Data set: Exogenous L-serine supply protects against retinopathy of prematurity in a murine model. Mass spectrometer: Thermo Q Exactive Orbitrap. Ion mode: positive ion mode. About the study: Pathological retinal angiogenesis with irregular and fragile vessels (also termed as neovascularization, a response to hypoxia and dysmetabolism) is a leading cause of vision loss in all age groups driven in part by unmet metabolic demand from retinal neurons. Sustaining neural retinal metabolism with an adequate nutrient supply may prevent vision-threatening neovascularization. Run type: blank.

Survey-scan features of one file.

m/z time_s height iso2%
161.024 1291 8.7e3 -
262.899 1291 7.8e3 -
302.880 1291 6.9e3 -
266.896 1291 6.4e3 -
380.873 1293 1.7e4 -
202.933 1293 1.6e4 -
308.885 1293 1.0e4 -
128.927 1293 8.0e3 -
296.917 1293 7.7e3 -
267.034 1293 6.1e3 -
240.917 1294 2.4e4 -
446.845 1294 8.0e3 -
314.885 1294 7.9e3 -
135.116 1294 7.1e3 -
191.138 1295 4.9e4 -
340.881 1295 3.0e4 -
203.052 1295 1.4e4 -
322.866 1295 1.3e4 -
184.180 1295 7.4e3 -
246.076 1295 6.7e3 -
130.957 1295 6.2e3 -
156.101 1295 6.2e3 -
251.176 1295 6.1e3 -
145.133 1295 6.1e3 -
145.013 1297 2.6e4 -
128.980 1297 9.8e3 -
144.102 1297 8.6e3 -
138.091 1297 7.7e3 -
359.239 1298 6.5e3 -
242.878 1298 6.0e3 -
290.883 1300 4.3e4 -
105.953 1300 4.2e4 -
356.855 1300 2.5e4 -
323.000 1300 1.7e4 -
396.847 1300 1.7e4 -
334.873 1300 7.7e3 -
399.346 1300 6.1e3 -
180.903 1301 1.6e4 -
256.891 1301 1.4e4 -
284.866 1301 1.2e4 -
147.012 1301 1.2e4 -
234.910 1301 1.1e4 -
316.858 1301 9.6e3 -
280.928 1301 8.5e3 -
224.912 1301 8.5e3 -
202.885 1301 7.5e3 -
218.907 1301 7.4e3 -
258.880 1301 5.9e3 -
218.895 1302 2.0e4 -
178.902 1302 1.3e4 -
246.027 1302 7.4e3 -
229.143 1302 6.5e3 -
234.869 1304 1.6e4 -
300.840 1304 8.4e3 -
218.859 1304 7.2e3 -
332.832 1304 7.0e3 -
234.880 1304 6.5e3 -
120.081 1304 6.0e3 -
196.877 1305 1.3e4 -
194.876 1305 1.1e4 -
112.931 1305 6.9e3 -
250.842 1306 8.6e3 -
234.833 1306 7.6e3 -
212.851 1306 6.7e3 -
247.021 1306 6.5e3 -
311.261 1306 5.9e3 -
354.779 1308 4.1e4 -
300.811 1308 3.1e4 -
436.724 1308 1.4e4 -
260.857 1308 1.3e4 -
422.748 1308 1.2e4 -
370.753 1308 9.6e3 -
316.814 1308 8.1e3 -
544.751 1308 7.3e3 -
582.681 1308 6.8e3 -
138.919 1309 4.8e4 -
420.750 1309 3.7e4 -
314.786 1309 3.3e4 -
460.743 1309 2.3e4 -
232.841 1309 1.6e4 -
218.865 1309 1.5e4 -
542.688 1309 1.5e4 -
356.777 1309 1.3e4 -
398.769 1309 1.3e4 -
476.717 1309 1.1e4 -
276.831 1309 1.1e4 -
180.871 1309 1.0e4 -
316.785 1309 1.0e4 -
360.813 1309 1.0e4 -
558.662 1309 9.1e3 -
504.733 1309 9.1e3 -
462.741 1309 7.4e3 -
460.769 1309 7.4e3 -
428.821 1309 6.6e3 -
438.722 1309 6.4e3 -
628.734 1309 6.0e3 -
382.794 1311 2.5e4 -
340.803 1311 2.0e4 -
466.777 1311 1.2e4 -
406.774 1311 1.2e4 -
482.751 1311 1.2e4 -
74.108 1311 1.1e4 -
444.795 1311 8.3e3 -
94.946 1311 8.3e3 -
528.778 1311 7.2e3 -
404.777 1312 4.6e4 -
284.837 1312 2.8e4 -
526.714 1312 1.9e4 -
648.653 1312 7.4e3 -
384.792 1312 6.2e3 -
324.829 1314 2.3e4 -
366.821 1314 2.1e4 -
446.767 1314 1.4e4 -
450.803 1314 1.2e4 -
566.707 1314 9.5e3 -
319.048 1314 8.4e3 -
344.839 1314 8.1e3 -
512.739 1314 7.1e3 -
510.741 1315 2.7e4 -
616.705 1315 1.3e4 -
488.758 1315 1.2e4 -
632.678 1315 8.9e3 -
160.864 1319 2.1e4 -
308.855 1321 2.5e4 -
418.855 1321 1.2e4 -
74.086 1321 1.0e4 -
94.913 1321 9.0e3 -
375.213 1321 8.8e3 -
409.270 1321 8.2e3 -
314.901 1321 7.6e3 -
152.948 1321 7.1e3 -
396.847 1322 4.9e4 -
268.863 1322 4.7e4 -
478.793 1322 4.0e4 -
340.881 1322 3.8e4 -
350.847 1322 3.0e4 -
518.786 1322 2.3e4 -
312.891 1322 1.7e4 -
380.873 1322 1.6e4 -
240.885 1322 1.6e4 -
600.731 1322 1.5e4 -
374.827 1322 1.5e4 -
328.865 1322 1.3e4 -
359.239 1322 1.3e4 -
296.917 1322 1.2e4 -
496.765 1322 9.2e3 -
480.791 1322 9.0e3 -
164.136 1322 8.0e3 -
436.840 1322 7.9e3 -
217.106 1322 7.2e3 -
164.929 1322 6.8e3 -
262.887 1322 6.7e3 -
396.873 1322 6.4e3 -
208.938 1323 2.6e4 -
186.917 1323 2.2e4 -
164.897 1323 1.4e4 -
446.845 1323 9.4e3 -
78.357 1323 7.3e3 -
202.921 1323 7.2e3 -
88.458 1323 6.1e3 -
334.873 1325 3.0e4 -
462.819 1325 2.7e4 -
160.937 1325 1.8e4 -
584.756 1325 1.7e4 -
318.899 1325 1.6e4 -
292.881 1325 1.5e4 -
502.811 1325 1.5e4 -
330.875 1325 1.3e4 -
414.819 1325 8.9e3 -
690.721 1325 7.7e3 -
440.837 1325 7.5e3 -
122.071 1325 7.0e3 -
580.811 1325 7.0e3 -
137.983 1325 6.9e3 -
496.829 1325 6.4e3 -
556.767 1325 6.0e3 -
224.912 1326 3.6e4 -
202.891 1326 2.6e4 -
160.865 1326 1.7e4 -
162.905 1326 1.3e4 -
162.928 1326 1.2e4 -
78.969 1326 1.1e4 -
251.031 1326 9.8e3 -
568.783 1326 9.0e3 -
267.868 1326 8.7e3 -
94.947 1326 7.8e3 -
624.749 1326 7.4e3 -
221.850 1326 6.5e3 -
235.168 1326 6.0e3 -
534.759 1327 1.6e4 -
346.849 1327 9.6e3 -
243.157 1327 9.4e3 -
706.694 1327 7.4e3 -
133.996 1327 5.9e3 -
160.938 1329 1.8e4 -
472.785 1329 1.4e4 -
456.811 1329 1.1e4 -
84.676 1329 8.4e3 -
558.829 1329 6.3e3 -
136.949 1329 6.0e3 -
